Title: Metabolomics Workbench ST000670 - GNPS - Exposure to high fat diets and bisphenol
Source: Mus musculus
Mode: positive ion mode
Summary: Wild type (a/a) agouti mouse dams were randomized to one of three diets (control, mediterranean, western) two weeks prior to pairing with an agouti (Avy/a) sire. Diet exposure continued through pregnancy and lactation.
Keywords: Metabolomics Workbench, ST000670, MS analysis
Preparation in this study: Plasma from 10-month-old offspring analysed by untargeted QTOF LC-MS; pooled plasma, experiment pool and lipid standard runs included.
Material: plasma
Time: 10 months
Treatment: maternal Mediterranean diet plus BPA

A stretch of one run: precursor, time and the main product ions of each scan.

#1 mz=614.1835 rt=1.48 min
pic 184.0730 / 70; pic 528.3445 / 14; pic 546.3528 / 100
pic 555.1663 / 7; pic 614.1805 / 46

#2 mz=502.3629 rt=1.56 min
pic 291.2300 / 4; pic 313.2744 / 5; pic 341.2653 / 5
pic 359.2085 / 6; pic 361.2730 / 10; pic 399.2420 / 4
pic 400.3394 / 100; pic 443.2723 / 34; pic 484.2777 / 5
pic 485.3453 / 20

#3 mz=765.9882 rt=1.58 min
pic 184.0727 / 48; pic 459.2462 / 13; pic 518.3194 / 57
pic 552.3424 / 19; pic 570.3533 / 100

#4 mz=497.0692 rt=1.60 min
pic 104.1079 / 19; pic 105.1110 / 5; pic 125.0000 / 8
pic 184.0734 / 100; pic 185.0762 / 24; pic 314.2776 / 5
pic 478.3289 / 7; pic 479.3326 / 37

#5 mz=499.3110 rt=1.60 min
pic 104.1079 / 8; pic 124.9994 / 13; pic 184.0733 / 100
pic 185.0761 / 36; pic 186.0770 / 16; pic 314.2787 / 8
pic 479.3335 / 18; pic 481.3369 / 15; pic 496.3422 / 4
pic 497.3434 / 36

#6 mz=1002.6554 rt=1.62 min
pic 478.3286 / 5; pic 496.3391 / 49; pic 518.3204 / 6
pic 991.6703 / 100; pic 992.6686 / 9; pic 1002.6592 / 13

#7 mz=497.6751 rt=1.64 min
pic 86.0977 / 6; pic 104.1078 / 24; pic 105.1110 / 11
pic 124.9998 / 10; pic 184.0730 / 100; pic 185.0760 / 49
pic 314.2771 / 10; pic 420.2583 / 4; pic 479.3318 / 70
pic 495.7560 / 7

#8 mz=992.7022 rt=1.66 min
pic 184.0728 / 11; pic 478.3286 / 9; pic 479.3319 / 8
pic 496.3390 / 100; pic 497.3427 / 94; pic 599.4380 / 7
pic 600.4419 / 10; pic 989.4872 / 12

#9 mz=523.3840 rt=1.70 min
pic 104.1081 / 10; pic 124.9997 / 4; pic 184.0738 / 100
pic 185.0765 / 26; pic 505.3490 / 26; pic 517.3707 / 5

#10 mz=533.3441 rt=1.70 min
pic 125.0001 / 1; pic 184.0732 / 21; pic 185.0761 / 6
pic 340.2922 / 1; pic 505.3484 / 6; pic 522.3563 / 1
pic 523.3592 / 25; pic 533.3452 / 100

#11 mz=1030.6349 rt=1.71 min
pic 475.2187 / 2; pic 496.3374 / 2; pic 497.3447 / 2
pic 533.3435 / 33; pic 534.2943 / 17; pic 535.2985 / 15
pic 1019.6846 / 2; pic 1030.6311 / 100

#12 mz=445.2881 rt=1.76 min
pic 133.0857 / 4; pic 177.1123 / 3; pic 195.1247 / 3
pic 239.1481 / 68; pic 407.3352 / 37; pic 424.3629 / 53
pic 445.2918 / 100

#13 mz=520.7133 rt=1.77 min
pic 104.1074 / 7; pic 124.9994 / 6; pic 184.0728 / 100
pic 313.2741 / 6; pic 461.2531 / 5; pic 478.3286 / 16
pic 496.3389 / 43; pic 502.3278 / 6; pic 518.3228 / 6

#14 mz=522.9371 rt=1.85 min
pic 104.1082 / 17; pic 124.9998 / 6; pic 184.0739 / 100
pic 185.0764 / 10; pic 504.3453 / 17; pic 505.3490 / 17

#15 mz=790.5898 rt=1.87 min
pic 133.0861 / 4; pic 177.1116 / 3; pic 459.2794 / 14
pic 591.3588 / 11; pic 658.5095 / 43; pic 773.5630 / 3
pic 790.5876 / 100

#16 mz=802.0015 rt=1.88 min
pic 104.1063 / 5; pic 504.3444 / 7; pic 522.3554 / 4
pic 591.3574 / 11; pic 790.4965 / 4; pic 790.5878 / 100
pic 802.0031 / 18

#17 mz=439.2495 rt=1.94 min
pic 133.0636 / 11; pic 135.0788 / 15; pic 159.1163 / 5
pic 165.0314 / 13; pic 183.0410 / 11; pic 207.1022 / 12
pic 229.0029 / 34; pic 239.1528 / 5; pic 263.1248 / 10
pic 305.1737 / 4; pic 319.1938 / 30; pic 337.2043 / 100
pic 355.2134 / 10; pic 379.1045 / 14; pic 379.2185 / 22
pic 379.2527 / 9; pic 435.1693 / 84; pic 439.2474 / 78

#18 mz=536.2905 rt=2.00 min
pic 184.0727 / 13; pic 229.0015 / 14; pic 327.2888 / 13
pic 435.1696 / 42; pic 473.2633 / 100; pic 491.2312 / 9
pic 532.3348 / 81; pic 532.3885 / 12; pic 536.2891 / 8

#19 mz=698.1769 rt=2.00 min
pic 184.0740 / 6; pic 435.1696 / 12; pic 521.1384 / 11
pic 536.3672 / 7; pic 594.1693 / 10; pic 626.1570 / 6
pic 638.1626 / 5; pic 656.1677 / 100; pic 698.1796 / 43

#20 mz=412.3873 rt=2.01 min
pic 57.0336 / 4; pic 59.0617 / 100; pic 87.0479 / 17
pic 88.1139 / 9; pic 145.0963 / 7; pic 203.1310 / 14
pic 367.2751 / 18; pic 395.2622 / 32; pic 412.3897 / 57

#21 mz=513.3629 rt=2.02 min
pic 125.0002 / 6; pic 184.0736 / 73; pic 185.0757 / 6
pic 186.0778 / 6; pic 327.2889 / 8; pic 457.1509 / 8
pic 492.3439 / 15; pic 495.3530 / 7; pic 510.3548 / 25
pic 513.3638 / 100

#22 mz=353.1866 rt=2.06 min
pic 55.0575 / 2; pic 57.0717 / 2; pic 67.0546 / 1
pic 81.0715 / 1; pic 83.0495 / 11; pic 95.0847 / 1
pic 109.1019 / 1; pic 119.0839 / 1; pic 123.1183 / 1
pic 124.1205 / 1; pic 133.0638 / 1; pic 147.0799 / 1
pic 147.1161 / 5; pic 159.0213 / 4; pic 161.1315 / 1
pic 165.0294 / 1; pic 211.0519 / 3; pic 215.0792 / 1
pic 233.2144 / 1; pic 290.2902 / 1; pic 297.1280 / 2
pic 299.2804 / 1; pic 308.2935 / 1; pic 317.2802 / 1
pic 318.2860 / 1; pic 319.3017 / 2; pic 323.1737 / 1
pic 335.2935 / 14; pic 336.2974 / 10; pic 336.3218 / 5
pic 353.1877 / 100

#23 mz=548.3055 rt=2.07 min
pic 119.0861 / 37; pic 133.0647 / 7; pic 184.0729 / 5
pic 263.1280 / 10; pic 397.2011 / 11; pic 411.1806 / 5
pic 531.2744 / 100; pic 531.3879 / 5; pic 548.3082 / 32

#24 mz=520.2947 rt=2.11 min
pic 147.0208 / 11; pic 165.0306 / 5; pic 175.0154 / 6
pic 184.0727 / 21; pic 241.0609 / 5; pic 313.1195 / 12
pic 321.0289 / 62; pic 377.0907 / 100; pic 433.1539 / 36
pic 447.1931 / 19; pic 489.2164 / 30; pic 502.3294 / 5
pic 503.2556 / 43

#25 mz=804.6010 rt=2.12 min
pic 133.0857 / 3; pic 177.1119 / 2; pic 589.3268 / 21
pic 591.3581 / 10; pic 787.5785 / 1; pic 804.6046 / 100

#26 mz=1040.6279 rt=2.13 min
pic 510.3555 / 100; pic 848.6295 / 14; pic 1040.6221 / 17

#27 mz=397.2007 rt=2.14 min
pic 119.0857 / 34; pic 133.0659 / 4; pic 263.1241 / 5
pic 332.2231 / 6; pic 335.2956 / 9; pic 352.3227 / 29
pic 374.3050 / 100; pic 397.2014 / 22

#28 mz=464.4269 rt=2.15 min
pic 88.1119 / 9; pic 147.1174 / 4; pic 223.0501 / 4
pic 244.9979 / 5; pic 271.2074 / 5; pic 279.1119 / 5
pic 292.2980 / 5; pic 321.0286 / 14; pic 335.1773 / 4
pic 377.0912 / 29; pic 433.1539 / 100; pic 464.4308 / 11

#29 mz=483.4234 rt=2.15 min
pic 89.0603 / 17; pic 133.0855 / 30; pic 134.0891 / 10
pic 177.1111 / 14; pic 178.1156 / 7; pic 239.1502 / 4
pic 283.1750 / 100; pic 284.1784 / 89; pic 433.1518 / 5
pic 466.3824 / 56

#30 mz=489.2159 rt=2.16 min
pic 147.0197 / 13; pic 165.0303 / 5; pic 321.0283 / 41
pic 377.0909 / 100; pic 433.1533 / 48; pic 483.4080 / 12
pic 489.2155 / 64
